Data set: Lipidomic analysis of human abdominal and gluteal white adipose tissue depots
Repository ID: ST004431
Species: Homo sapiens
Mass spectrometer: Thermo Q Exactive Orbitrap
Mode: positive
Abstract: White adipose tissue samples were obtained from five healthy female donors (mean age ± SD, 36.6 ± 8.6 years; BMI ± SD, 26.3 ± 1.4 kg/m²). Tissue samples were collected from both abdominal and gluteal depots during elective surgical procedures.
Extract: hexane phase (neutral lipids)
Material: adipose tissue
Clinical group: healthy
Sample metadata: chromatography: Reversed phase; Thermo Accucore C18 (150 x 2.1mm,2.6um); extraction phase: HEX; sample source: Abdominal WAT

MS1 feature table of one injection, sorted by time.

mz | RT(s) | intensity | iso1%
514.879 | 170 | 7.2e4 | -
670.563 | 170 | 5.7e4 | -
552.394 | 170 | 4.5e4 | -
336.129 | 170 | 3.8e4 | -
509.876 | 170 | 3.8e4 | -
690.458 | 173 | 1.2e5 | -
485.113 | 173 | 7.5e4 | -
646.454 | 173 | 5.9e4 | -
390.322 | 173 | 4.1e4 | -
396.368 | 173 | 3.5e4 | -
508.190 | 176 | 1.2e5 | -
464.132 | 176 | 9.8e4 | -
371.102 | 176 | 7.8e4 | -
356.389 | 176 | 7.2e4 | -
331.340 | 176 | 5.1e4 | -
333.300 | 179 | 1.7e5 | -
571.461 | 179 | 1.3e5 | -
544.386 | 179 | 1.1e5 | -
536.892 | 179 | 7.8e4 | -
386.290 | 179 | 5.7e4 | -
604.443 | 181 | 2.8e5 | -
323.222 | 181 | 1.7e5 | -
580.415 | 181 | 1.1e5 | -
793.675 | 181 | 4.7e4 | -
585.529 | 181 | 3.8e4 | -
492.866 | 184 | 7.3e4 | -
703.540 | 184 | 6.3e4 | -
426.395 | 184 | 6.1e4 | -
427.246 | 184 | 6.1e4 | -
592.373 | 184 | 3.8e4 | -
526.432 | 187 | 5.1e5 | 30
330.337 | 187 | 2.0e5 | -
500.359 | 187 | 1.2e5 | -
411.172 | 187 | 1.0e5 | -
618.349 | 187 | 3.8e4 | -
358.368 | 189 | 5.3e5 | 25
380.337 | 189 | 4.6e5 | -
560.416 | 189 | 4.0e5 | -
463.131 | 189 | 2.9e5 | -
363.311 | 189 | 1.9e5 | -
480.158 | 189 | 1.8e5 | -
530.370 | 189 | 1.2e5 | -
297.083 | 189 | 8.8e4 | -
465.128 | 189 | 6.0e4 | -
333.335 | 189 | 3.4e4 | -
311.256 | 192 | 1.1e5 | -
646.956 | 192 | 5.3e4 | -
505.129 | 192 | 4.0e4 | -
437.876 | 192 | 3.7e4 | -
452.234 | 192 | 3.6e4 | -
336.311 | 195 | 5.1e5 | 19
319.285 | 195 | 5.0e5 | 17
456.333 | 195 | 1.7e5 | -
341.268 | 195 | 8.6e4 | -
261.093 | 195 | 3.7e4 | -
482.406 | 197 | 7.4e5 | 28
516.390 | 197 | 5.8e5 | 30
376.270 | 197 | 1.8e5 | -
352.321 | 197 | 1.1e5 | -
659.514 | 197 | 8.6e4 | -
404.301 | 197 | 7.3e4 | -
470.853 | 197 | 6.5e4 | -
466.363 | 197 | 4.6e4 | -
284.331 | 200 | 9.3e5 | 20
615.487 | 200 | 1.2e5 | -
306.300 | 200 | 6.0e4 | -
372.066 | 200 | 4.8e4 | -
409.234 | 200 | 3.9e4 | -
791.593 | 200 | 3.9e4 | -
275.258 | 203 | 3.9e5 | -
728.488 | 203 | 2.6e5 | -
292.285 | 203 | 8.4e4 | -
320.316 | 203 | 7.4e4 | -
500.396 | 203 | 6.4e4 | -
893.800 | 203 | 5.3e4 | -
713.613 | 203 | 4.7e4 | -
260.158 | 203 | 4.0e4 | -
358.854 | 203 | 3.7e4 | -
438.380 | 205 | 1.2e6 | 23
702.495 | 205 | 1.2e6 | 45
472.364 | 205 | 6.2e5 | 27
315.232 | 205 | 4.8e5 | -
700.458 | 205 | 2.3e5 | -
721.389 | 205 | 2.0e5 | -
267.123 | 205 | 2.0e5 | -
492.364 | 205 | 1.3e5 | -
378.321 | 205 | 1.1e5 | -
398.174 | 205 | 4.5e4 | -
918.812 | 205 | 4.2e4 | -
558.904 | 208 | 7.9e4 | -
862.786 | 208 | 4.9e4 | -
305.247 | 208 | 3.9e4 | -
377.327 | 211 | 1.5e5 | -
491.113 | 211 | 7.8e4 | -
766.692 | 211 | 5.3e4 | -
251.164 | 211 | 4.5e4 | -
337.235 | 213 | 1.3e6 | -
360.311 | 213 | 8.1e5 | -
332.280 | 213 | 4.2e5 | -
353.209 | 213 | 1.9e5 | -
420.825 | 213 | 4.9e4 | -
269.175 | 213 | 4.3e4 | -
552.394 | 213 | 3.9e4 | -
428.338 | 216 | 5.4e5 | 27
385.379 | 216 | 6.5e4 | -
755.532 | 216 | 6.4e4 | -
638.309 | 216 | 6.0e4 | -
426.324 | 216 | 5.5e4 | -
427.390 | 216 | 5.2e4 | -
394.353 | 219 | 6.2e5 | 13
733.519 | 219 | 9.3e4 | 78
834.615 | 219 | 6.1e4 | -
422.385 | 219 | 4.9e4 | -
482.856 | 219 | 4.9e4 | -
252.217 | 219 | 4.1e4 | -
711.506 | 221 | 1.3e5 | 77
261.093 | 221 | 4.4e4 | -
654.333 | 224 | 7.3e5 | 35
637.306 | 224 | 1.9e5 | -
328.358 | 224 | 1.2e5 | -
440.386 | 224 | 9.0e4 | -
440.442 | 224 | 8.1e4 | -
316.155 | 224 | 4.4e4 | -
667.480 | 227 | 2.4e5 | 24
484.417 | 227 | 1.8e5 | -
683.367 | 227 | 1.1e5 | -
363.871 | 227 | 6.3e4 | -
415.106 | 227 | 6.1e4 | -
513.095 | 227 | 5.5e4 | -
689.493 | 229 | 1.7e5 | 82
372.167 | 229 | 5.6e4 | -
271.191 | 232 | 1.6e6 | -
425.230 | 232 | 1.6e6 | -
399.178 | 232 | 5.7e5 | 19
384.311 | 232 | 3.4e5 | -
496.422 | 232 | 2.9e5 | -
381.312 | 232 | 2.0e5 | -
446.348 | 232 | 1.1e5 | -
371.327 | 232 | 7.8e4 | -
509.875 | 232 | 5.4e4 | -
608.386 | 232 | 5.0e4 | -
373.275 | 232 | 3.7e4 | -
375.322 | 235 | 3.4e5 | 21
623.955 | 235 | 2.2e5 | 38
484.437 | 235 | 2.2e5 | 32
353.342 | 235 | 2.2e5 | -
645.968 | 235 | 1.8e5 | -
385.210 | 235 | 1.4e5 | -
398.400 | 235 | 9.3e4 | -
370.368 | 235 | 9.1e4 | -
628.500 | 235 | 8.5e4 | -
476.308 | 235 | 7.8e4 | -
430.854 | 235 | 5.8e4 | -
486.380 | 235 | 5.6e4 | -
385.154 | 235 | 4.3e4 | -
350.327 | 237 | 3.3e5 | 22
452.395 | 240 | 5.6e5 | 29
256.264 | 240 | 2.4e5 | -
298.347 | 240 | 1.9e5 | 22
396.384 | 240 | 1.3e5 | -
289.274 | 240 | 1.3e5 | -
369.384 | 240 | 8.8e4 | -
378.358 | 240 | 7.3e4 | -
295.212 | 240 | 4.6e4 | -
300.290 | 243 | 5.8e5 | 21
682.364 | 245 | 2.8e5 | -
414.183 | 245 | 1.0e5 | -
372.102 | 245 | 6.7e4 | -
836.734 | 245 | 5.6e4 | -
518.370 | 248 | 2.2e5 | -
584.474 | 248 | 1.5e5 | -
541.451 | 248 | 7.2e4 | -
493.123 | 248 | 6.9e4 | -
497.425 | 251 | 8.7e4 | -
429.123 | 251 | 5.6e4 | -
536.406 | 251 | 5.5e4 | -
384.208 | 253 | 8.5e5 | -
554.177 | 253 | 7.9e5 | 45
358.368 | 253 | 5.6e5 | 28
422.400 | 253 | 2.6e5 | -
371.102 | 253 | 2.5e5 | -
537.151 | 253 | 9.5e4 | -
582.208 | 253 | 9.1e4 | -
672.526 | 253 | 5.9e4 | -
352.246 | 256 | 2.1e5 | -
282.279 | 259 | 9.9e4 | -
270.316 | 259 | 8.3e4 | -
734.020 | 259 | 6.4e4 | -
388.394 | 259 | 5.4e4 | -
356.353 | 261 | 1.2e5 | -
314.342 | 261 | 6.2e4 | -
601.440 | 264 | 3.6e5 | 74
645.467 | 264 | 2.7e5 | -
385.235 | 264 | 9.3e4 | -
603.535 | 264 | 6.2e4 | -
385.379 | 264 | 6.0e4 | -
452.338 | 264 | 5.7e4 | -
504.324 | 267 | 3.7e5 | -
408.369 | 267 | 3.7e5 | 27
623.453 | 267 | 3.4e5 | -
667.981 | 267 | 1.9e5 | -
393.290 | 267 | 1.7e5 | -
391.342 | 267 | 1.1e5 | -
454.426 | 267 | 1.1e5 | -
592.419 | 267 | 6.8e4 | -
741.644 | 267 | 6.0e4 | -
364.296 | 267 | 5.6e4 | -
490.375 | 267 | 5.0e4 | -
579.427 | 269 | 4.1e5 | 62
270.279 | 269 | 1.7e5 | -
400.255 | 269 | 5.5e4 | -
358.854 | 269 | 5.4e4 | -
674.412 | 269 | 5.2e4 | -
557.414 | 272 | 4.2e5 | 62
876.663 | 272 | 1.2e5 | 54
341.397 | 272 | 1.2e5 | -
646.472 | 272 | 6.1e4 | -
713.612 | 272 | 4.9e4 | -
364.342 | 274 | 4.8e5 | 20
347.316 | 274 | 2.1e5 | -
373.900 | 274 | 9.0e4 | -
427.389 | 274 | 6.7e4 | -
629.555 | 274 | 6.1e4 | -
363.172 | 274 | 5.3e4 | -
363.293 | 277 | 2.7e5 | -
392.265 | 277 | 2.2e5 | -
512.468 | 277 | 1.4e5 | -
477.097 | 277 | 9.8e4 | -
836.088 | 277 | 9.3e4 | -
408.286 | 277 | 7.6e4 | -
396.368 | 277 | 6.9e4 | -
833.640 | 277 | 6.9e4 | -
385.275 | 277 | 6.3e4 | -
836.733 | 277 | 6.1e4 | -
789.614 | 277 | 6.0e4 | -
535.401 | 280 | 4.1e5 | 60
513.388 | 280 | 3.4e5 | 59
533.719 | 280 | 2.4e5 | 70
814.075 | 280 | 1.3e5 | -
504.702 | 280 | 1.1e5 | -
578.080 | 280 | 1.1e5 | -
368.220 | 280 | 1.0e5 | -
519.712 | 280 | 9.5e4 | -
711.597 | 280 | 7.8e4 | -
342.373 | 280 | 6.9e4 | -
893.799 | 280 | 6.3e4 | -
722.594 | 280 | 5.5e4 | -
904.622 | 280 | 4.8e4 | -
303.290 | 282 | 2.9e5 | -
325.272 | 282 | 1.4e5 | -
320.316 | 282 | 1.3e5 | -
663.454 | 282 | 6.8e4 | -
374.063 | 282 | 5.6e4 | -
862.787 | 282 | 5.3e4 | -
491.375 | 285 | 3.1e5 | 61
792.062 | 285 | 2.2e5 | -
865.769 | 285 | 6.3e4 | -
770.049 | 288 | 3.0e5 | -
726.525 | 288 | 2.7e5 | -
305.912 | 288 | 1.5e5 | -
770.551 | 288 | 1.4e5 | -
342.300 | 288 | 6.3e4 | -
414.321 | 288 | 6.1e4 | -
510.437 | 288 | 5.7e4 | -
261.112 | 288 | 5.6e4 | -
918.811 | 288 | 5.4e4 | -
356.279 | 290 | 1.1e5 | -
964.715 | 290 | 5.8e4 | -
332.280 | 290 | 5.6e4 | -
726.023 | 293 | 7.0e5 | 14
747.535 | 293 | 5.3e5 | -
519.043 | 293 | 2.4e5 | -
326.305 | 293 | 2.1e5 | -
363.253 | 293 | 1.9e5 | -
660.987 | 293 | 1.7e5 | -
577.745 | 293 | 1.4e5 | -
700.558 | 293 | 1.3e5 | -
920.689 | 293 | 8.7e4 | -
361.331 | 293 | 7.4e4 | -
482.856 | 293 | 5.8e4 | -
723.589 | 296 | 9.8e5 | 41
519.374 | 296 | 3.7e5 | -
656.531 | 296 | 1.1e5 | -
592.420 | 296 | 7.2e4 | 117
1169.854 | 296 | 6.1e4 | -
341.269 | 296 | 6.0e4 | -
436.871 | 296 | 5.5e4 | -
703.508 | 298 | 1.1e6 | 34
469.362 | 298 | 2.0e5 | 66
563.070 | 298 | 1.6e5 | 75
832.636 | 298 | 1.2e5 | -
836.089 | 298 | 1.1e5 | -
466.411 | 298 | 7.3e4 | -
470.852 | 298 | 6.9e4 | -
681.997 | 301 | 9.2e5 | -
340.285 | 301 | 4.8e5 | 44
408.309 | 301 | 1.6e5 | -
813.573 | 301 | 1.4e5 | -
679.562 | 301 | 1.4e5 | -
431.384 | 301 | 1.1e5 | -
791.561 | 304 | 2.4e5 | 53
788.610 | 304 | 1.5e5 | 46
548.394 | 304 | 1.5e5 | 113
612.504 | 304 | 1.3e5 | -
372.136 | 304 | 1.1e5 | -
409.343 | 306 | 1.4e6 | 28
637.971 | 306 | 1.3e6 | 44
431.325 | 306 | 6.6e5 | 28
744.584 | 306 | 1.4e5 | -
395.389 | 306 | 1.3e5 | -
422.385 | 306 | 8.3e4 | -
456.141 | 306 | 7.8e4 | -
377.269 | 306 | 6.7e4 | -
586.542 | 306 | 6.3e4 | -
615.958 | 309 | 1.5e6 | 41
725.521 | 309 | 7.7e5 | -
288.922 | 309 | 5.3e5 | -
748.036 | 309 | 5.0e5 | 45
769.547 | 309 | 3.4e5 | -
424.415 | 309 | 2.7e5 | -
512.449 | 309 | 1.8e5 | -
317.305 | 309 | 1.5e5 | -
426.842 | 309 | 7.1e4 | -
862.749 | 309 | 6.9e4 | -
308.280 | 309 | 6.7e4 | -
722.593 | 309 | 6.7e4 | -
593.945 | 312 | 1.5e6 | -
628.195 | 312 | 1.4e6 | 57
704.010 | 312 | 8.0e5 | 15
454.462 | 312 | 7.3e5 | 36
340.394 | 312 | 4.5e5 | -
550.921 | 312 | 1.6e5 | -
371.102 | 312 | 1.2e5 | -
378.358 | 312 | 1.1e5 | -
414.868 | 312 | 9.4e4 | -
431.859 | 312 | 7.1e4 | -
783.576 | 312 | 5.3e4 | -
681.495 | 314 | 1.3e6 | 32
1124.825 | 314 | 1.5e5 | -
683.000 | 314 | 1.5e5 | -
730.523 | 317 | 7.8e4 | -
659.984 | 320 | 1.2e6 | 43
310.311 | 320 | 3.8e5 | -
388.255 | 320 | 1.3e5 | -
568.478 | 320 | 1.3e5 | -
490.375 | 320 | 7.9e4 | -
311.257 | 320 | 7.2e4 | -
512.468 | 323 | 2.1e5 | -
598.506 | 323 | 1.2e5 | -
514.410 | 323 | 8.2e4 | -
328.321 | 325 | 6.0e5 | 21
463.319 | 325 | 4.5e5 | -
423.329 | 325 | 3.3e5 | -
594.948 | 325 | 1.9e5 | -
330.264 | 325 | 8.4e4 | -
955.591 | 328 | 1.6e6 | -
505.390 | 328 | 1.5e6 | 57
616.961 | 328 | 1.8e5 | -
524.453 | 328 | 1.4e5 | -
906.700 | 328 | 7.3e4 | -
483.377 | 331 | 9.7e5 | -
803.544 | 331 | 9.5e5 | 50
454.293 | 331 | 6.4e5 | 30
461.364 | 331 | 5.1e5 | 55
948.720 | 331 | 3.2e5 | 56
992.746 | 331 | 3.1e5 | -
391.311 | 331 | 2.3e5 | -
798.591 | 331 | 2.0e5 | -
261.149 | 331 | 2.0e5 | -
473.325 | 331 | 1.3e5 | -
391.305 | 331 | 1.3e5 | -
480.369 | 331 | 1.2e5 | -
1125.828 | 331 | 1.2e5 | -
504.389 | 331 | 1.0e5 | -
1168.852 | 331 | 9.7e4 | -
257.100 | 331 | 9.5e4 | -
308.280 | 331 | 8.9e4 | -
375.347 | 331 | 8.7e4 | -
536.390 | 331 | 8.6e4 | -
725.613 | 331 | 7.6e4 | -
279.159 | 333 | 1.6e6 | 18
571.931 | 333 | 1.5e6 | 12
422.327 | 333 | 9.8e5 | -
450.358 | 333 | 3.8e5 | 31
540.427 | 333 | 2.5e5 | -
840.656 | 333 | 1.7e5 | 58
481.255 | 333 | 1.6e5 | -
480.427 | 333 | 1.5e5 | -
688.498 | 333 | 9.2e4 | -
371.326 | 333 | 8.1e4 | -
520.333 | 333 | 7.4e4 | -
904.694 | 336 | 4.6e5 | 53
1080.799 | 336 | 1.8e5 | 63
845.613 | 336 | 1.6e5 | -
659.288 | 336 | 1.4e5 | -
479.179 | 336 | 1.1e5 | -
507.367 | 336 | 9.9e4 | -
358.151 | 336 | 8.6e4 | -
510.452 | 339 | 9.1e5 | 31
379.253 | 339 | 2.3e5 | -
